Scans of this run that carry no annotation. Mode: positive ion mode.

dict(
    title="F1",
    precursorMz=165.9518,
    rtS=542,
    peak_list=[(149.994, 40), (151.062, 40), (151.076, 52), (153.070, 60), (153.123, 100), (155.088, 46), (163.176, 42), (163.917, 42)]
)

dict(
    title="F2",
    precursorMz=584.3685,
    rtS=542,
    peak_list=[(157.103, 43), (165.091, 100), (167.111, 42), (171.116, 39), (173.133, 79), (189.135, 39), (199.137, 65), (207.136, 60), (209.133, 85), (221.157, 79), (237.171, 36), (272.162, 49), (281.162, 45), (311.291, 37), (403.290, 41), (483.370, 44), (491.351, 51), (545.515, 39)]
)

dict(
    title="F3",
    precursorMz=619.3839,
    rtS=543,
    peak_list=[(169.100, 51), (171.102, 52), (181.104, 54), (209.129, 49), (213.112, 66), (243.154, 53), (287.195, 80), (288.212, 67), (293.134, 100), (309.347, 88), (365.147, 51), (393.177, 66), (461.326, 68), (467.183, 69), (475.299, 65), (507.062, 67), (538.370, 83), (602.654, 51)]
)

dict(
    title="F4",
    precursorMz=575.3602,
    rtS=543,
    peak_list=[(279.197, 40), (297.303, 58), (305.114, 49), (311.247, 30), (356.204, 29), (404.338, 39), (413.281, 60), (439.286, 36), (447.326, 31), (449.285, 57), (471.086, 28), (480.380, 40), (507.081, 30), (529.361, 40), (531.423, 43), (532.365, 41), (560.321, 35), (575.362, 100)]
)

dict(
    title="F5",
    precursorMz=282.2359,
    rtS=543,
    peak_list=[(163.147, 9), (177.163, 7), (191.180, 8), (247.242, 100), (248.246, 16), (265.253, 94), (266.257, 15)]
)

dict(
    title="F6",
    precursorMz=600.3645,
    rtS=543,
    peak_list=[(157.101, 45), (171.120, 38), (173.134, 38), (175.108, 42), (183.117, 45), (195.118, 59), (197.137, 41), (203.142, 65), (209.134, 47), (221.138, 65), (221.156, 100), (222.157, 41), (223.143, 60), (233.155, 57), (255.176, 87), (261.165, 39), (313.216, 39), (352.243, 58)]
)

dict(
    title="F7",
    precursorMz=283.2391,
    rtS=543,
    peak_list=[(151.147, 4), (163.148, 11), (177.164, 8), (191.179, 7), (247.242, 100), (248.245, 22), (265.253, 92), (266.256, 21)]
)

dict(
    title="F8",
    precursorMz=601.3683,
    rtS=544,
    peak_list=[(157.103, 54), (165.090, 47), (171.117, 78), (173.130, 45), (183.115, 47), (195.113, 42), (197.134, 44), (199.142, 39), (203.142, 37), (209.132, 36), (211.151, 67), (221.156, 100), (237.169, 55), (255.176, 65), (287.201, 46), (303.190, 44), (352.243, 39), (601.366, 92)]
)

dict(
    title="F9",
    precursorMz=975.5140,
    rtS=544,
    peak_list=[(405.140, 4), (519.284, 4), (519.313, 10), (535.292, 10), (536.307, 4), (593.210, 5), (681.348, 100), (682.353, 31), (683.336, 7), (683.375, 7), (697.346, 94), (697.401, 6), (698.346, 27), (698.378, 10), (699.350, 8), (813.523, 26), (814.520, 7)]
)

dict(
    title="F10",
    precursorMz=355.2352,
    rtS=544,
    peak_list=[(355.229, 1), (355.281, 100)]
)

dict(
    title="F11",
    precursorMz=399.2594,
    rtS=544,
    peak_list=[(283.264, 100), (284.265, 12)]
)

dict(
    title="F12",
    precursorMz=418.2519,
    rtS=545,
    peak_list=[(171.113, 15), (187.024, 15), (191.100, 13), (217.117, 15), (247.139, 16), (252.192, 15), (299.148, 100), (299.163, 72), (304.131, 20), (341.270, 14), (341.280, 16), (356.806, 14), (376.320, 86), (377.206, 19), (377.332, 26), (379.181, 14), (380.171, 17), (401.338, 16)]
)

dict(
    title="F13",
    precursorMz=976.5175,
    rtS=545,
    peak_list=[(347.099, 6), (519.299, 20), (535.269, 8), (535.290, 7), (535.311, 6), (681.352, 100), (681.381, 17), (682.356, 40), (682.398, 13), (683.379, 7), (697.347, 92), (698.340, 20), (698.377, 22), (699.362, 9), (813.509, 8), (813.538, 9), (814.515, 10), (814.543, 6)]
)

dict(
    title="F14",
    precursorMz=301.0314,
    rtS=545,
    peak_list=[(163.150, 55), (173.843, 47), (175.034, 51), (176.149, 58), (177.067, 56), (185.081, 66), (215.075, 95), (217.887, 69), (218.106, 52), (226.222, 51), (240.234, 100), (260.006, 62), (261.133, 51), (261.189, 78), (263.256, 52), (284.250, 53), (285.220, 52)]
)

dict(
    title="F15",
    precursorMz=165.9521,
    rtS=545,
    peak_list=[(151.111, 68), (152.810, 100), (153.132, 68), (153.142, 68), (163.949, 89)]
)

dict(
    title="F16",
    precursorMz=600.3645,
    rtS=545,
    peak_list=[(159.118, 32), (161.095, 28), (171.117, 30), (173.133, 21), (179.106, 19), (187.150, 18), (198.138, 21), (203.146, 27), (221.153, 100), (222.160, 24), (223.151, 20), (247.166, 19), (281.212, 36), (286.194, 22), (303.205, 24), (325.220, 22), (352.242, 48), (365.250, 24)]
)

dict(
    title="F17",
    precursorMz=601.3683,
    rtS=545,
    peak_list=[(151.077, 22), (161.100, 24), (169.106, 29), (171.117, 25), (203.149, 22), (221.154, 31), (227.141, 24), (233.159, 27), (247.172, 20), (287.199, 49), (299.196, 26), (303.198, 54), (304.203, 25), (350.229, 21), (352.227, 21), (352.243, 100), (353.253, 18), (601.377, 33)]
)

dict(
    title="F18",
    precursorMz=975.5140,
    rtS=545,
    peak_list=[(185.041, 5), (347.114, 5), (405.134, 4), (519.281, 5), (519.306, 9), (535.281, 5), (535.317, 10), (539.216, 4), (681.350, 100), (681.375, 29), (682.352, 46), (697.344, 99), (697.392, 8), (698.358, 42), (698.391, 6), (813.501, 7), (813.531, 15), (814.546, 9)]
)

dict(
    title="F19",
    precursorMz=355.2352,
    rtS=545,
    peak_list=[(175.129, 28), (337.304, 100)]
)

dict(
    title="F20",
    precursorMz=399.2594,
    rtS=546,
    peak_list=[(283.263, 100), (284.271, 6)]
)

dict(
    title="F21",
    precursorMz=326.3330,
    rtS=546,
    peak_list=[(215.889, 7), (243.884, 100), (244.885, 8), (245.880, 41), (246.887, 5)]
)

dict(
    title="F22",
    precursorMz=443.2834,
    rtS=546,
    peak_list=[(156.146, 15), (197.081, 14), (213.016, 14), (235.155, 14), (305.053, 18), (363.898, 24), (376.154, 16), (387.166, 20), (395.454, 20), (398.334, 23), (401.175, 27), (402.764, 17), (406.451, 15), (410.382, 15), (417.194, 17), (424.443, 53), (424.464, 100), (425.459, 95)]
)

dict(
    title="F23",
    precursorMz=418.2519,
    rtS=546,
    peak_list=[(159.119, 33), (161.092, 36), (177.164, 22), (249.155, 25), (297.125, 30), (298.282, 32), (299.139, 36), (299.153, 88), (323.186, 25), (339.160, 50), (340.183, 41), (360.281, 24), (374.306, 23), (376.313, 85), (376.326, 58), (377.158, 24), (377.313, 100), (381.272, 25)]
)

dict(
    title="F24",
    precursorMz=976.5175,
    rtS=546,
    peak_list=[(347.095, 7), (365.107, 7), (401.771, 7), (405.144, 12), (535.296, 13), (609.200, 7), (681.349, 74), (681.375, 25), (682.358, 43), (697.342, 100), (698.348, 43), (699.374, 14), (813.503, 20), (813.541, 9), (814.485, 13), (814.528, 11), (829.526, 7), (906.477, 6)]
)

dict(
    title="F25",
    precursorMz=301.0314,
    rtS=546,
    peak_list=[(165.092, 86), (175.040, 36), (205.155, 45), (207.113, 35), (217.886, 83), (218.889, 47), (221.164, 45), (225.167, 43), (237.131, 61), (238.959, 67), (239.182, 49), (259.211, 68), (259.284, 40), (260.028, 53), (260.181, 40), (262.255, 89), (272.170, 43), (281.019, 100)]
)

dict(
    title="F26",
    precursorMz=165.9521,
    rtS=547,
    peak_list=[(151.078, 51), (153.061, 51), (154.076, 100), (159.931, 73)]
)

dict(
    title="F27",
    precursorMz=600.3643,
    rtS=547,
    peak_list=[(157.100, 30), (159.116, 21), (165.091, 35), (171.118, 26), (203.143, 28), (221.153, 100), (222.155, 20), (233.154, 34), (237.152, 45), (255.175, 23), (286.194, 24), (303.198, 56), (313.217, 23), (352.241, 98), (353.243, 26), (365.248, 33), (507.348, 39), (520.357, 21)]
)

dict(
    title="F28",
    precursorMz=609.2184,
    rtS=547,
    peak_list=[(255.234, 12), (463.310, 37), (464.307, 10), (515.245, 24), (531.241, 99), (531.271, 12), (532.243, 24), (532.263, 12), (533.243, 9), (549.251, 11), (559.235, 44), (559.258, 12), (560.244, 16), (563.262, 13), (577.252, 18), (591.263, 100), (592.265, 42), (593.269, 12)]
)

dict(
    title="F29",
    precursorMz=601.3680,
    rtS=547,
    peak_list=[(157.102, 21), (165.090, 40), (171.117, 20), (181.122, 15), (203.143, 30), (209.132, 17), (221.154, 100), (222.158, 20), (237.150, 40), (247.171, 16), (255.175, 28), (286.194, 17), (303.196, 49), (325.217, 19), (352.240, 90), (353.248, 24), (508.355, 15), (520.355, 14)]
)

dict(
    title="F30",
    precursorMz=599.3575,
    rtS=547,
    peak_list=[(157.103, 15), (165.091, 38), (167.107, 16), (185.133, 19), (203.144, 31), (207.138, 17), (209.133, 15), (221.155, 100), (233.155, 29), (237.151, 38), (247.173, 14), (255.174, 15), (303.197, 56), (325.215, 19), (352.241, 74), (365.249, 22), (507.349, 38), (520.358, 16)]
)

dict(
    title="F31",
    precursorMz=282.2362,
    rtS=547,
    peak_list=[(151.150, 7), (156.139, 5), (163.151, 19), (170.155, 7), (177.163, 11), (191.179, 8), (195.180, 5), (198.190, 5), (226.216, 8), (240.229, 6), (240.975, 16), (242.248, 5), (243.887, 25), (247.243, 94), (248.231, 5), (248.242, 15), (265.253, 100), (266.261, 16)]
)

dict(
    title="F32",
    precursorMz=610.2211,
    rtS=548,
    peak_list=[(169.050, 10), (255.228, 43), (255.241, 28), (283.267, 65), (463.305, 100), (463.327, 28), (464.294, 10), (464.311, 20), (485.234, 9), (515.242, 12), (531.239, 69), (531.268, 14), (532.255, 29), (550.251, 19), (559.237, 59), (577.241, 19), (591.266, 99), (592.269, 56)]
)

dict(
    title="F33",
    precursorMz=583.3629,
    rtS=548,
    peak_list=[(157.107, 38), (165.091, 26), (167.103, 29), (169.104, 42), (171.118, 49), (172.119, 23), (183.116, 36), (185.131, 23), (191.139, 24), (195.121, 25), (199.150, 50), (209.139, 24), (217.160, 31), (221.152, 100), (235.147, 25), (297.225, 25), (299.202, 23), (565.415, 47)]
)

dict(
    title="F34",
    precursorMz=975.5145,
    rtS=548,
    peak_list=[(174.129, 42), (221.120, 29), (405.127, 32), (406.153, 29), (491.329, 21), (535.333, 25), (593.080, 32), (610.211, 38), (652.064, 21), (681.306, 23), (681.347, 91), (682.343, 28), (697.335, 100), (698.353, 44), (829.741, 26), (891.288, 57), (936.892, 25), (975.519, 77)]
)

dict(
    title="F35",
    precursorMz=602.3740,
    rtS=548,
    peak_list=[(159.114, 66), (161.092, 46), (165.090, 44), (198.141, 49), (221.156, 55), (222.157, 44), (237.146, 45), (255.180, 34), (287.196, 47), (287.212, 32), (299.198, 38), (303.200, 50), (304.202, 58), (313.209, 44), (352.238, 33), (353.249, 100), (365.250, 32), (521.360, 29)]
)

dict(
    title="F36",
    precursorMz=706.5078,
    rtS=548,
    peak_list=[(183.141, 31), (200.125, 30), (283.261, 31), (311.285, 71), (311.300, 82), (325.275, 26), (429.353, 31), (446.358, 56), (446.369, 28), (478.348, 27), (478.371, 100), (482.388, 23), (496.366, 48), (533.071, 27), (551.331, 43), (560.186, 24), (619.508, 27), (706.507, 43)]
)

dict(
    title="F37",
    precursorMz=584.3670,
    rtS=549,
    peak_list=[(157.097, 36), (158.108, 28), (159.114, 62), (167.106, 100), (171.117, 63), (171.124, 28), (173.136, 33), (183.118, 40), (185.128, 45), (195.120, 31), (197.129, 43), (199.139, 52), (210.137, 35), (221.145, 38), (249.162, 39), (253.206, 39), (305.170, 30), (499.383, 28)]
)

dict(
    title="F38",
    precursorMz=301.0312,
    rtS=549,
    peak_list=[(164.120, 65), (186.112, 99), (212.248, 100), (216.050, 57), (259.125, 54), (259.189, 65), (261.048, 78), (261.180, 45), (262.988, 45), (265.235, 55)]
)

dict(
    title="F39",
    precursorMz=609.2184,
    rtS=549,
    peak_list=[(169.047, 5), (255.234, 98), (255.254, 13), (269.249, 4), (277.134, 5), (282.282, 7), (283.264, 100), (310.299, 4), (310.321, 8), (463.309, 30), (464.297, 8), (464.327, 7), (477.330, 7), (531.248, 8), (548.243, 5), (549.263, 7), (553.306, 4), (591.266, 9)]
)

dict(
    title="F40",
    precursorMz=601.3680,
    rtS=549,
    peak_list=[(159.114, 31), (160.086, 31), (161.098, 26), (165.090, 25), (195.117, 29), (207.120, 25), (221.153, 85), (233.155, 36), (237.145, 31), (247.170, 22), (252.172, 24), (255.171, 29), (271.166, 22), (285.182, 23), (287.205, 21), (303.199, 47), (352.240, 100), (601.376, 42)]
)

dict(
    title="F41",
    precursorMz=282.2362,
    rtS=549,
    peak_list=[(153.129, 6), (163.150, 9), (165.161, 6), (177.166, 7), (184.172, 4), (240.976, 5), (243.883, 11), (247.243, 100), (248.234, 5), (248.250, 18), (265.253, 72), (266.254, 15)]
)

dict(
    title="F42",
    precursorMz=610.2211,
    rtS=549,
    peak_list=[(255.235, 84), (256.235, 5), (256.244, 6), (283.264, 100), (284.261, 8), (284.273, 8), (311.303, 4), (463.318, 7)]
)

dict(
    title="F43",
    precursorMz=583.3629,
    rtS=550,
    peak_list=[(159.114, 78), (161.134, 52), (163.115, 43), (167.103, 100), (183.108, 46), (185.131, 94), (197.128, 64), (197.143, 49), (199.141, 40), (207.116, 43), (209.128, 70), (211.148, 52), (215.149, 44), (221.162, 43), (237.168, 86), (250.170, 53), (265.195, 69), (527.346, 51)]
)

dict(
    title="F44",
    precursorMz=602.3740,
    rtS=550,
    peak_list=[(159.117, 87), (165.129, 63), (180.078, 59), (203.152, 86), (208.137, 91), (221.159, 100), (224.162, 65), (248.163, 66), (259.209, 64), (286.200, 62), (312.208, 58), (338.230, 81), (370.654, 58), (457.267, 80), (501.229, 64), (528.227, 97), (568.371, 58), (602.382, 94)]
)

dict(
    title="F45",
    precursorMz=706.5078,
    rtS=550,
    peak_list=[(311.298, 100), (319.052, 19), (323.258, 48), (359.309, 36), (364.240, 29), (376.260, 21), (428.347, 19), (433.300, 19), (446.348, 54), (447.360, 22), (479.291, 21), (479.358, 26), (496.355, 35), (551.341, 31), (591.510, 19), (665.446, 19), (669.352, 21), (687.691, 20)]
)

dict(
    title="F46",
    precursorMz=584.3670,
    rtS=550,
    peak_list=[(157.102, 38), (163.106, 37), (167.104, 46), (173.133, 52), (189.127, 33), (199.136, 100), (213.157, 68), (224.149, 34), (265.200, 33), (269.187, 34), (269.234, 34), (305.186, 50), (319.201, 36), (333.230, 38), (333.246, 41), (411.332, 33), (491.395, 48), (520.390, 41)]
)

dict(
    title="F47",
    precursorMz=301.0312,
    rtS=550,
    peak_list=[(192.870, 84), (210.156, 76), (221.949, 82), (251.137, 76), (257.115, 76), (259.048, 100), (259.206, 95), (261.249, 87), (262.149, 74), (264.144, 76)]
)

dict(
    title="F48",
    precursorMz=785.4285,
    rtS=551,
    peak_list=[(491.265, 48), (492.258, 5), (492.278, 10), (507.260, 10), (519.297, 28), (535.292, 100), (536.291, 20), (536.327, 4)]
)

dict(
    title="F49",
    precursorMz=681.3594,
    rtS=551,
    peak_list=[(283.264, 41), (324.251, 23), (333.292, 31), (341.023, 26), (351.306, 47), (355.077, 28), (409.194, 23), (527.315, 100), (527.335, 36), (603.377, 24), (603.393, 52), (622.384, 31), (646.650, 50), (647.458, 29), (664.415, 34), (664.650, 28), (664.685, 29), (665.659, 26)]
)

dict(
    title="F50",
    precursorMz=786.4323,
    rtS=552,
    peak_list=[(307.228, 5), (313.086, 4), (465.224, 5), (491.247, 10), (491.268, 43), (491.302, 6), (492.261, 13), (507.242, 7), (507.266, 19), (508.269, 5), (519.296, 46), (519.316, 10), (520.298, 14), (535.290, 100), (536.298, 31), (715.402, 4)]
)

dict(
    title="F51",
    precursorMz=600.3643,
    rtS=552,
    peak_list=[(151.076, 19), (167.105, 18), (173.132, 19), (190.141, 21), (197.133, 17), (203.144, 42), (208.149, 16), (209.132, 19), (221.154, 100), (233.156, 22), (234.160, 17), (237.147, 17), (247.162, 17), (286.197, 20), (303.191, 27), (352.239, 72), (365.254, 32), (507.353, 31)]
)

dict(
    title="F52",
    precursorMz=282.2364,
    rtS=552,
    peak_list=[(162.917, 14), (165.164, 11), (177.162, 11), (183.144, 12), (195.001, 11), (195.080, 22), (240.226, 13), (240.968, 24), (240.981, 53), (243.078, 13), (243.884, 86), (243.899, 15), (244.082, 22), (244.156, 11), (247.230, 23), (247.241, 100), (248.249, 18), (265.255, 65)]
)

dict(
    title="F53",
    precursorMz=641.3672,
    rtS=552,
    peak_list=[(169.109, 15), (185.070, 10), (215.141, 10), (269.050, 10), (283.258, 100), (283.270, 98), (284.255, 9), (284.270, 26), (311.288, 10), (312.299, 15), (331.203, 9), (467.369, 11), (473.368, 9), (534.329, 10), (534.374, 11), (543.008, 10), (582.360, 9), (583.389, 20)]
)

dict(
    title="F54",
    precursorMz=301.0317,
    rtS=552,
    peak_list=[(201.149, 51), (217.016, 39), (217.882, 100), (221.073, 59), (261.113, 68), (261.131, 44), (268.263, 51), (284.280, 37)]
)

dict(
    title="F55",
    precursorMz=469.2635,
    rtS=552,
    peak_list=[(157.083, 84), (165.093, 32), (187.037, 35), (207.998, 34), (215.117, 55), (238.979, 52), (311.297, 50), (327.140, 40), (386.967, 89), (387.297, 34), (397.331, 39), (413.313, 53), (427.279, 46), (427.310, 36), (429.275, 61), (429.302, 100), (451.298, 32), (461.187, 36)]
)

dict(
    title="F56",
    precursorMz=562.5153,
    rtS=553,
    peak_list=[(281.295, 100), (282.282, 19), (282.306, 9), (283.282, 5), (441.801, 6)]
)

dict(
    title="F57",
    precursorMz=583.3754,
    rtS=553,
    peak_list=[(173.125, 26), (173.135, 32), (179.154, 20), (183.115, 29), (187.150, 25), (189.132, 20), (199.137, 36), (213.160, 28), (213.170, 18), (221.153, 100), (222.159, 25), (231.175, 21), (239.180, 18), (255.227, 23), (287.201, 19), (305.173, 18), (309.226, 20), (491.392, 34)]
)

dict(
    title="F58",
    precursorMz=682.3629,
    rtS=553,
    peak_list=[(169.107, 24), (186.117, 25), (251.265, 29), (282.286, 26), (283.255, 39), (312.313, 28), (328.269, 21), (351.314, 31), (352.297, 19), (373.357, 21), (460.368, 21), (527.331, 75), (603.367, 32), (603.391, 100), (619.670, 27), (621.388, 36), (623.385, 51), (664.671, 36)]
)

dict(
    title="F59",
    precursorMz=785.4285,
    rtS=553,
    peak_list=[(507.260, 33), (508.266, 7), (519.297, 100), (520.287, 9), (520.313, 8)]
)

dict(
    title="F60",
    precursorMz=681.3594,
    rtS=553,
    peak_list=[(221.089, 65), (286.277, 40), (310.330, 36), (311.290, 92), (333.290, 39), (351.303, 37), (352.306, 42), (353.229, 45), (365.127, 84), (396.435, 38), (447.312, 39), (527.323, 58), (603.368, 83), (603.396, 100), (604.373, 53), (621.400, 84), (624.388, 71), (664.660, 45)]
)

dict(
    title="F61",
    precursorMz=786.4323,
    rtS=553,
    peak_list=[(507.249, 13), (507.265, 32), (508.269, 10), (519.294, 100), (520.284, 9), (520.308, 27)]
)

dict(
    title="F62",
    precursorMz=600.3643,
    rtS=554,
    peak_list=[(157.101, 33), (165.092, 100), (171.118, 33), (172.128, 32), (177.128, 47), (203.143, 49), (207.136, 61), (221.154, 94), (223.148, 40), (233.154, 55), (237.152, 71), (247.176, 40), (287.206, 38), (299.200, 44), (352.237, 55), (365.250, 55), (441.329, 41), (507.346, 46)]
)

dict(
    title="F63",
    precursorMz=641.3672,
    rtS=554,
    peak_list=[(179.146, 7), (201.188, 10), (203.963, 7), (209.016, 8), (215.145, 7), (283.262, 100), (283.276, 62), (284.254, 8), (284.269, 31), (310.287, 7), (311.290, 9), (312.298, 6), (341.121, 6), (398.239, 7), (423.513, 7), (488.556, 6), (582.343, 9), (582.360, 6)]
)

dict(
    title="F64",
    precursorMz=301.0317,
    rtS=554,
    peak_list=[(150.130, 43), (162.103, 34), (175.156, 37), (185.113, 59), (189.164, 70), (192.144, 36), (215.102, 57), (217.889, 100), (218.204, 54), (219.000, 49), (221.015, 36), (233.097, 37), (241.163, 36), (247.143, 59), (259.174, 37), (261.126, 71), (261.150, 34), (262.166, 37)]
)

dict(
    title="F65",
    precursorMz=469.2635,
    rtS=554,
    peak_list=[(181.085, 44), (183.012, 53), (193.118, 34), (316.161, 33), (317.142, 49), (319.210, 34), (351.152, 46), (411.187, 38), (413.317, 38), (415.180, 44), (427.241, 75), (428.188, 32), (428.256, 40), (429.265, 90), (429.290, 100), (429.307, 97), (430.297, 43), (431.222, 36)]
)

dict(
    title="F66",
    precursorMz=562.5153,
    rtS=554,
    peak_list=[(253.279, 5), (281.295, 100), (282.280, 11), (282.299, 24), (441.803, 6), (545.435, 4), (562.507, 6)]
)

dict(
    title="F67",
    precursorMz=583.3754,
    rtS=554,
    peak_list=[(159.119, 50), (169.114, 47), (173.129, 100), (175.151, 64), (183.116, 52), (195.116, 53), (197.139, 80), (207.116, 50), (209.132, 62), (239.178, 44), (243.258, 48), (249.180, 44), (251.189, 58), (255.230, 97), (283.268, 52), (305.166, 61), (359.260, 46), (378.283, 43)]
)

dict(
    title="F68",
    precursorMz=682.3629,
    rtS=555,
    peak_list=[(254.256, 48), (268.256, 43), (282.284, 30), (283.266, 100), (300.298, 64), (311.306, 47), (312.309, 34), (325.285, 40), (327.289, 44), (351.300, 43), (385.316, 33), (395.270, 36), (400.329, 31), (446.355, 33), (509.258, 39), (609.349, 36), (664.656, 57), (665.705, 57)]
)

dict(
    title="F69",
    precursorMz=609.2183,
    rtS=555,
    peak_list=[(485.232, 6), (515.249, 11), (516.252, 5), (531.241, 100), (532.246, 26), (533.252, 5), (549.251, 4), (550.254, 5), (559.236, 40), (560.240, 13), (577.246, 6), (591.263, 92), (592.267, 34)]
)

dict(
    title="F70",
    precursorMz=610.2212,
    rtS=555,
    peak_list=[(485.237, 6), (515.249, 11), (516.242, 4), (531.241, 100), (532.244, 31), (549.255, 5), (550.259, 6), (559.236, 42), (560.240, 14), (591.263, 85), (592.266, 38), (593.276, 5)]
)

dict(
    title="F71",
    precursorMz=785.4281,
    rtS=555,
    peak_list=[(507.258, 20), (508.259, 5), (519.298, 100), (520.302, 26)]
)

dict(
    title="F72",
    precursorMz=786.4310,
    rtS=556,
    peak_list=[(507.263, 22), (508.266, 11), (519.297, 100), (520.300, 19), (520.326, 4), (521.307, 6)]
)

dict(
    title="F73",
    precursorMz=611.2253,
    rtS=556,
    peak_list=[(255.235, 9), (283.267, 16), (486.224, 9), (516.255, 18), (531.231, 5), (532.246, 100), (533.236, 7), (533.257, 14), (551.262, 10), (560.240, 47), (560.267, 9), (561.232, 6), (561.259, 5), (578.273, 5), (592.265, 94), (592.296, 13), (593.265, 17), (593.292, 6)]
)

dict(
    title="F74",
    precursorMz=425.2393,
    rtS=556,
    peak_list=[(167.110, 12), (188.966, 7), (241.054, 7), (279.162, 10), (293.034, 11), (301.132, 7), (301.149, 25), (309.280, 100), (310.289, 28), (311.301, 15), (315.114, 11), (315.129, 9), (316.130, 12), (367.326, 10), (385.273, 12), (386.174, 11), (386.201, 8), (425.245, 24)]
)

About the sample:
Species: Zostera marina
Material: leaf
Method: UPLC-QTOF DDA MS/MS, 1 uL injection
Extract: whole leaf, methanol ASE
Title: Zostera 171106 CDWpeak 150-1200mz
